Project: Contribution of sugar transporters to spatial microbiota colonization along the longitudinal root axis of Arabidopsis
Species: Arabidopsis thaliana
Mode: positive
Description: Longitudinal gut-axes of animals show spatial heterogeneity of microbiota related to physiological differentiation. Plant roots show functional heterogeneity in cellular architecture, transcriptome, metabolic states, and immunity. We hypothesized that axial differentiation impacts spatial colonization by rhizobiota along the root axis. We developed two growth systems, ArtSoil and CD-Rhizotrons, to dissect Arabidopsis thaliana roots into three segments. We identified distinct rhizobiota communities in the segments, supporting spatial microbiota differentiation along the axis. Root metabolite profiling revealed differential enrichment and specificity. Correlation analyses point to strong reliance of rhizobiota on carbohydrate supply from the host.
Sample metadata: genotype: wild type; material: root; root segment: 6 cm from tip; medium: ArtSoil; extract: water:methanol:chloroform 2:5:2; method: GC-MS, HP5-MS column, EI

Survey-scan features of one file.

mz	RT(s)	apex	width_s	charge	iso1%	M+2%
157.062	899	1.8e4	2	1	18	52
381.102	899	1.7e4	1	1	33	50
306.135	899	1.6e4	2	-	-	-
215.084	899	1.4e4	2	-	-	-
163.057	899	1.4e4	2	-	-	-
206.092	899	1.4e4	1	-	-	-
317.131	899	1.4e4	1	-	-	-
130.065	899	1.3e4	1	-	-	-
167.007	899	1.3e4	2	1	17	36
113.037	899	1.2e4	2	1	12	-
229.098	899	1.1e4	1	-	-	-
331.143	899	1.1e4	1	-	-	-
81.031	899	1.1e4	1	-	-	-
155.049	899	1.1e4	2	-	-	-
89.038	899	1.0e4	2	-	-	-
150.042	899	1.0e4	1	-	-	-
190.074	899	1.0e4	2	-	-	-
360.145	899	1.0e4	2	-	-	-
259.106	899	9.7e3	1	-	-	-
233.094	899	9.4e3	2	1	21	-
242.106	899	9.4e3	2	-	-	-
135.003	899	9.0e3	2	-	-	-
231.096	899	8.7e3	2	-	-	-
151.032	899	7.9e3	1	-	-	-
450.192	899	7.8e3	2	-	-	-
471.145	899	7.3e3	1	1	46	63
225.045	899	7.1e3	1	-	-	-
170.066	899	7.0e3	2	-	-	-
183.041	899	6.9e3	1	-	-	-
177.067	899	6.6e3	2	-	-	-
486.168	899	6.2e3	1	1	45	55
109.025	899	6.1e3	2	-	-	-
379.146	899	5.6e3	2	1	39	-
318.133	899	5.5e3	1	-	-	-
134.037	899	5.5e3	1	-	-	-
255.078	899	5.2e3	1	1	26	-
175.053	899	5.2e3	1	1	18	-
230.104	899	5.2e3	2	-	-	-
171.072	899	5.2e3	2	-	-	-
61.010	899	5.1e3	2	-	-	-
111.023	899	4.6e3	2	-	-	-
216.088	899	4.2e3	1	-	-	-
237.043	899	4.2e3	2	-	-	-
91.053	899	4.0e3	2	-	-	-
116.024	899	3.8e3	1	-	-	-
99.024	899	3.6e3	2	-	-	-
239.050	899	3.3e3	1	-	-	-
137.004	899	3.1e3	2	-	-	-
200.096	899	3.1e3	1	-	-	-
277.134	899	3.0e3	2	-	-	-
116.055	899	2.9e3	1	-	-	-
234.095	899	2.9e3	2	-	-	-
245.098	899	8.9e3	2	-	-	-
134.999	899	8.6e3	2	-	-	-
134.043	900	3.4e3	2	-	-	-
148.169	900	3.2e3	3	-	-	-
327.957	900	2.6e4	2	-	-	-
131.030	900	2.1e4	1	1	17	-
248.980	900	2.0e4	2	-	-	-
267.992	900	1.7e4	2	-	-	-
328.953	900	1.7e4	2	1	25	12
487.058	900	1.6e4	1	1	49	-
299.052	900	1.5e4	1	1	33	19
279.061	900	1.5e4	1	1	31	-
384.956	900	1.4e4	1	1	36	32
131.061	900	1.3e4	1	1	18	-
369.108	900	1.3e4	1	1	41	26
268.987	900	1.3e4	2	-	-	-
339.026	900	1.2e4	2	-	-	-
382.961	900	1.2e4	2	1	41	-
145.080	900	1.1e4	1	-	-	-
225.039	900	1.0e4	2	1	21	-
117.019	900	1.0e4	1	-	-	-
250.977	900	9.0e3	2	1	28	30
359.044	900	7.7e3	2	-	-	-
150.048	900	7.3e3	1	-	-	-
189.015	900	6.0e3	1	-	-	-
249.980	900	5.5e3	2	-	-	-
193.007	900	5.0e3	1	1	23	-
442.931	900	4.9e3	1	1	40	85
464.930	900	4.6e3	2	-	-	-
310.960	900	4.4e3	2	1	35	-
563.052	900	4.3e3	2	1	51	41
403.969	900	4.0e3	2	1	34	-
263.031	900	3.8e3	1	-	-	-
456.977	900	3.8e3	1	1	49	-
500.911	900	3.7e3	1	-	-	-
74.123	900	3.0e3	3	-	-	-
358.054	901	1.8e4	2	-	-	-
516.941	901	1.5e4	1	1	47	59
489.048	901	1.1e4	2	1	43	29
413.041	901	1.1e4	2	1	38	-
285.036	901	1.0e4	2	-	-	-
322.996	901	8.7e3	1	1	31	-
224.074	901	7.2e3	2	-	-	-
549.004	901	6.8e3	2	1	55	44
345.000	901	6.7e3	2	-	-	-
340.026	901	4.9e3	1	-	-	-
725.137	901	4.4e3	2	1	66	57
473.014	901	4.1e3	1	1	49	-
87.059	901	4.0e3	2	-	-	-
357.215	901	3.9e3	1	-	-	-
434.068	901	3.6e3	2	-	-	-
210.020	901	3.6e3	1	-	-	-
247.001	901	3.1e3	2	-	-	-
353.076	901	3.0e3	2	-	-	-
131.067	903	3.0e3	2	-	-	-
217.094	903	1.0e4	1	-	-	-
129.032	903	3.1e3	3	-	-	-
78.022	906	5.3e3	1	-	-	-
217.090	906	6.6e3	3	-	-	-
227.092	909	1.4e4	2	1	25	12
353.103	910	8.3e3	2	1	22	-
221.075	910	3.4e3	7	-	-	-
78.024	911	5.2e3	42	-	-	-
333.127	912	5.1e3	3	1	36	16
292.122	912	4.9e3	3	1	33	-
319.142	912	3.9e3	3	1	30	21
305.129	913	4.8e3	3	1	34	23
189.069	913	1.3e4	2	1	23	-
129.065	913	6.2e3	2	-	-	-
117.033	913	5.8e3	3	-	-	-
133.042	913	4.7e3	1	-	-	-
133.009	913	4.5e3	1	-	-	-
435.168	913	3.4e3	2	1	43	-
143.046	913	3.1e3	2	-	-	-
345.124	913	3.1e3	1	1	36	23
200.103	914	4.2e3	2	-	-	-
117.066	916	4.1e3	2	-	-	-
291.120	916	6.0e3	2	-	-	-
157.096	916	4.2e3	2	-	-	-
201.075	916	3.3e3	2	-	-	-
293.182	919	2.6e4	2	1	24	7
237.121	919	5.8e3	2	-	-	-
333.174	919	3.0e3	2	1	31	17
105.030	919	3.5e3	2	-	-	-
117.033	920	1.1e4	3	1	13	7
129.036	920	5.8e3	1	-	-	-
311.228	920	3.1e3	1	1	22	-
447.134	921	4.2e3	2	1	34	-
327.102	922	5.3e3	2	-	-	-
110.018	922	3.6e3	2	-	-	-
384.119	922	3.4e3	2	-	-	-
174.106	923	5.8e3	2	-	-	-
161.092	924	5.3e3	2	1	17	-
206.094	924	3.9e3	1	-	-	-
189.069	925	2.3e4	2	1	22	-
433.155	925	2.3e4	2	1	39	-
149.049	925	2.1e4	3	-	-	-
129.067	925	1.9e4	2	-	-	-
359.139	925	1.8e4	2	1	34	20
277.136	925	1.7e4	2	1	25	16
117.033	925	1.5e4	2	1	12	11
103.053	925	1.5e4	2	1	13	-
331.144	925	1.4e4	2	1	32	-
435.166	925	1.4e4	2	1	34	17
191.083	925	1.1e4	2	1	20	-
229.098	925	9.4e3	2	-	-	-
133.042	925	9.0e3	2	-	-	-
133.009	925	8.1e3	2	-	-	-
129.032	925	7.5e3	3	-	-	-
345.123	925	7.1e3	2	1	32	20
291.114	925	6.1e3	2	-	-	-
169.062	925	3.7e3	2	-	-	-
523.201	925	3.6e3	2	-	-	-
102.045	925	3.3e3	2	-	-	-
379.146	925	3.3e3	2	-	-	-
407.157	925	3.2e3	2	-	-	-
157.062	926	2.2e4	2	1	14	8
143.047	926	1.0e4	2	1	11	11
130.050	926	5.1e3	1	-	-	-
89.038	926	5.1e3	3	-	-	-
245.093	926	5.1e3	2	-	-	-
405.161	926	4.2e3	2	-	-	-
220.090	926	4.0e3	2	-	-	-
423.170	926	3.9e3	2	1	42	19
406.167	926	3.8e3	2	-	-	-
278.134	926	3.8e3	2	-	-	-
297.122	927	1.6e4	2	1	28	10
223.073	928	3.5e3	2	1	22	-
221.076	928	2.9e4	2	-	-	-
295.092	928	1.4e4	2	1	28	-
207.025	928	1.2e4	2	-	-	-
369.108	928	6.9e3	2	1	38	24
222.076	928	6.3e3	2	-	-	-
355.055	928	4.1e3	2	-	-	-
282.040	928	3.2e3	2	-	-	-
341.005	928	3.0e3	3	1	33	23
281.040	928	1.2e4	2	-	-	-
140.026	928	7.5e3	2	-	-	-
305.123	928	3.8e3	1	-	-	-
246.105	928	3.7e3	2	-	-	-
322.118	928	3.1e3	2	-	-	-
246.101	929	3.4e3	2	-	-	-
172.087	930	5.0e3	1	-	-	-
77.021	930	1.5e4	3	-	-	-
112.083	930	4.4e3	2	-	-	-
216.079	930	3.8e3	2	-	-	-
201.123	931	2.7e4	2	1	18	-
143.047	931	2.0e4	2	1	13	-
69.067	931	2.0e4	2	-	-	-
76.024	931	1.9e4	2	-	-	-
285.213	931	1.7e4	2	1	23	-
81.066	931	1.7e4	2	1	13	-
95.082	931	1.6e4	2	1	13	-
61.008	931	1.5e4	2	1	6	5
133.059	931	1.5e4	1	-	-	-
67.052	931	1.4e4	2	-	-	-
98.069	931	1.3e4	2	-	-	-
83.082	931	1.3e4	2	-	-	-
171.077	931	1.3e4	2	-	-	-
269.182	931	1.2e4	2	1	22	-
116.025	931	1.2e4	2	-	-	-
229.152	931	1.1e4	2	1	27	-
187.107	931	1.0e4	2	-	-	-
257.182	931	9.8e3	2	1	20	-
111.077	931	9.6e3	2	-	-	-
72.037	931	9.2e3	2	-	-	-
159.077	931	8.1e3	2	-	-	-
97.095	931	7.8e3	2	-	-	-
69.028	931	7.2e3	2	-	-	-
227.136	931	7.1e3	2	-	-	-
85.045	931	7.0e3	2	-	-	-
97.060	931	6.5e3	2	-	-	-
271.196	931	6.4e3	2	1	27	-
215.137	931	6.1e3	2	-	-	-
109.096	931	6.0e3	2	-	-	-
93.066	931	5.8e3	2	-	-	-
89.038	931	5.8e3	2	-	-	-
84.054	931	5.6e3	2	-	-	-
213.122	931	5.5e3	2	-	-	-
173.091	931	5.4e3	2	-	-	-
241.152	931	5.3e3	1	-	-	-
99.060	931	5.1e3	2	-	-	-
299.228	931	4.8e3	2	1	28	-
199.107	931	4.6e3	1	-	-	-
195.166	931	4.0e3	2	-	-	-
91.051	931	4.0e3	2	-	-	-
83.047	931	3.9e3	2	-	-	-
283.196	931	3.7e3	1	1	31	-
121.096	931	3.5e3	2	-	-	-
71.082	931	3.4e3	2	-	-	-
312.234	931	3.3e3	1	-	-	-
188.112	931	3.3e3	1	-	-	-
107.081	931	3.1e3	2	-	-	-
185.092	931	2.0e4	2	1	18	-
269.252	931	9.1e3	2	1	28	-
157.063	931	5.0e3	2	-	-	-
172.089	931	4.9e3	2	-	-	-
205.097	931	3.1e3	2	-	-	-
255.168	931	3.0e3	2	-	-	-
217.097	931	2.6e4	2	1	25	11
204.091	931	9.7e3	2	-	-	-
103.053	931	4.3e3	3	-	-	-
169.062	931	1.1e4	2	1	15	-
243.111	931	7.4e3	1	-	-	-
271.107	931	7.3e3	2	1	20	16
191.084	931	4.6e3	2	-	-	-
205.095	931	3.1e3	2	-	-	-
282.176	934	3.1e3	2	-	-	-
292.122	935	1.1e4	2	1	30	15
319.143	935	7.3e3	2	1	32	-
333.124	935	1.4e4	2	1	30	13
305.129	935	7.3e3	2	1	34	24
131.032	935	6.2e3	19	-	-	-
205.097	935	4.6e3	3	-	-	-
234.026	936	3.2e3	2	1	25	-
146.056	939	8.2e3	2	-	-	-
236.100	939	3.9e3	2	-	-	-
366.103	940	6.0e3	2	1	28	14
89.036	940	4.7e3	2	-	-	-
143.032	940	1.2e4	2	-	-	-
144.038	940	9.7e3	2	-	-	-
232.070	940	6.9e3	2	1	23	-
305.116	940	5.8e3	2	-	-	-
174.066	940	4.7e3	2	-	-	-
116.045	940	4.4e3	2	-	-	-
218.058	940	7.4e3	2	-	-	-
217.093	941	8.4e3	3	-	-	-
333.124	948	1.6e4	2	1	30	15
292.123	948	6.8e3	1	1	28	15
305.128	948	3.7e3	3	-	-	-
143.048	948	3.2e3	4	-	-	-
193.061	948	3.2e3	2	1	20	-
122.092	949	5.4e3	2	-	-	-
189.077	949	4.8e3	3	-	-	-
69.067	949	3.8e3	5	-	-	-
136.107	949	4.4e3	2	-	-	-
78.025	951	4.7e3	9	-	-	-
213.076	952	6.1e3	2	-	-	-
89.036	952	5.8e3	2	-	-	-
130.059	952	1.4e4	2	-	-	-
202.062	952	1.1e4	2	-	-	-
131.054	952	1.0e4	1	-	-	-
158.053	952	9.6e3	2	-	-	-
257.100	952	8.7e3	2	-	-	-
171.050	952	7.1e3	2	-	-	-
132.053	952	6.8e3	2	-	-	-
232.106	952	6.7e3	2	-	-	-
170.040	952	6.2e3	2	-	-	-
102.042	952	6.1e3	2	-	-	-
84.025	952	5.9e3	2	-	-	-
185.063	952	4.7e3	2	-	-	-
116.046	952	4.2e3	2	-	-	-
101.035	952	3.6e3	2	-	-	-
174.053	952	2.9e3	2	-	-	-
186.064	952	1.0e4	2	-	-	-
128.045	952	6.2e3	2	-	-	-
115.045	952	5.0e3	2	-	-	-
142.052	952	4.8e3	2	-	-	-
188.079	952	3.9e3	2	-	-	-
216.078	952	3.4e3	3	-	-	-
203.069	952	3.1e3	2	-	-	-
184.048	952	3.0e3	2	-	-	-
133.035	952	3.1e3	1	-	-	-
127.033	952	3.1e3	1	-	-	-
383.138	953	9.4e3	2	1	37	19
308.137	955	5.4e3	2	-	-	-
146.057	955	3.0e3	2	-	-	-
218.101	955	1.9e4	6	-	-	-
437.185	955	4.5e3	12	1	39	-
133.043	955	3.6e3	2	-	-	-
361.153	956	2.3e4	2	1	35	18
169.061	956	6.8e3	2	-	-	-
243.109	956	6.4e3	1	-	-	-
271.107	956	5.5e3	2	-	-	-
338.122	956	3.2e3	2	1	26	14
323.111	957	3.3e3	4	-	-	-
322.115	957	5.6e3	5	-	-	-
307.141	957	3.5e3	6	-	-	-
207.049	958	3.3e3	4	-	-	-
262.076	958	3.5e3	5	-	-	-
319.144	959	9.5e3	5	1	32	-
157.062	959	3.9e3	6	-	-	-
103.053	959	8.0e3	9	-	-	-
129.033	959	6.8e3	4	-	-	-
133.043	959	4.1e3	2	-	-	-
205.097	959	1.1e4	5	-	-	-
129.065	959	9.4e3	2	-	-	-
117.034	959	7.2e3	9	-	-	-
219.098	959	6.7e3	6	-	-	-
331.144	959	6.2e3	5	-	-	-
78.024	959	5.0e3	8	-	-	-
305.129	959	4.8e3	3	-	-	-
133.009	959	4.7e3	6	-	-	-
221.076	959	3.9e3	3	-	-	-
143.049	959	3.3e3	6	-	-	-
332.148	959	3.1e3	2	-	-	-
204.092	959	2.5e4	2	-	-	-
169.061	959	1.6e4	2	1	14	9
243.112	959	1.2e4	2	-	-	-
271.107	959	1.1e4	2	1	25	-
191.085	959	8.5e3	2	1	18	-
189.069	959	6.8e3	3	-	-	-
249.070	959	2.9e3	5	-	-	-
245.095	966	4.1e3	2	1	28	14
205.091	967	1.0e4	2	-	-	-
189.069	967	7.7e3	2	-	-	-
206.089	967	4.2e3	1	-	-	-
130.064	967	3.3e3	2	-	-	-
129.066	967	2.4e4	2	-	-	-
133.043	967	2.4e4	3	1	17	11
367.146	967	2.0e4	2	1	35	-
507.206	967	1.8e4	2	1	49	27
103.053	967	1.8e4	2	1	9	-
291.115	967	1.7e4	2	1	29	-
393.161	967	1.4e4	2	1	41	24
129.032	967	1.1e4	1	-	-	-
293.127	967	8.4e3	2	1	27	-
143.047	967	7.9e3	2	-	-	-
343.143	967	7.9e3	2	1	31	-
419.174	967	7.0e3	2	-	-	-
243.113	967	6.6e3	2	-	-	-
157.062	967	5.0e3	2	-	-	-
612.275	967	4.4e3	2	1	61	35
177.069	967	4.3e3	2	-	-	-
317.129	967	4.2e3	2	-	-	-
215.083	967	4.1e3	2	-	-	-
230.104	967	3.7e3	2	-	-	-
420.175	967	3.3e3	2	-	-	-
417.159	967	3.2e3	2	1	44	-
345.133	967	2.9e3	2	-	-	-
190.075	967	3.4e3	3	-	-	-
232.105	968	1.3e4	2	1	26	8
489.038	968	2.7e4	2	1	48	37
208.026	968	2.6e4	2	-	-	-
359.055	968	2.3e4	1	1	22	-
209.021	968	1.9e4	1	-	-	-
131.030	968	1.6e4	4	1	17	-
532.970	968	1.5e4	2	1	53	-
268.986	968	1.3e4	1	-	-	-
473.007	968	9.7e3	1	1	48	-
225.040	968	9.2e3	1	-	-	-
382.962	968	8.0e3	1	-	-	-
548.998	968	7.7e3	2	1	49	36
285.033	968	6.5e3	1	-	-	-
413.040	968	6.5e3	1	-	-	-
433.069	968	5.9e3	1	-	-	-
150.048	968	5.5e3	3	-	-	-
189.016	968	4.6e3	2	-	-	-
